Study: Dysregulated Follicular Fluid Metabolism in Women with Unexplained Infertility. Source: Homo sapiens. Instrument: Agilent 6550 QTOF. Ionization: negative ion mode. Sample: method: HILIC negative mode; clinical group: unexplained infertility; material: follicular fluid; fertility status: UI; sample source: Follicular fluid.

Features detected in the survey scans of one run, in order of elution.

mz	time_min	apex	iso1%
216.811	18.64	3.1e2	-
264.781	18.69	1.3e3	-
266.779	18.69	5.0e2	-
136.894	18.69	4.4e2	-
263.852	18.70	1.1e3	-
122.894	18.70	5.5e2	-
146.025	18.72	6.6e2	-
175.829	18.72	6.5e2	-
123.008	18.72	5.1e2	-
255.234	18.72	4.6e2	-
307.939	18.72	4.5e2	-
294.745	18.72	3.3e2	-
343.827	18.72	3.0e2	-
186.874	18.75	1.1e3	-
158.952	18.77	8.4e2	-
172.959	18.79	4.3e2	-
278.943	18.79	3.6e2	-
314.880	18.83	1.2e3	-
156.954	18.83	7.5e2	-
208.846	18.83	3.7e2	-
312.823	18.83	3.2e2	-
268.801	18.88	1.0e3	-
152.883	18.88	7.3e2	-
264.992	18.88	4.4e2	-
202.919	18.88	4.3e2	-
202.963	18.88	3.3e2	-
126.903	18.88	3.1e2	-
274.975	18.88	2.7e2	-
116.051	18.89	4.7e2	-
272.796	18.89	3.4e2	-
198.951	18.91	1.1e3	-
265.850	18.91	1.1e3	-
129.892	18.91	1.0e3	-
266.803	18.91	7.2e2	-
254.939	18.91	6.5e2	-
250.901	18.91	4.3e2	-
112.908	18.91	4.3e2	-
114.989	18.91	4.0e2	-
316.723	18.91	3.4e2	-
125.024	18.93	8.5e2	-
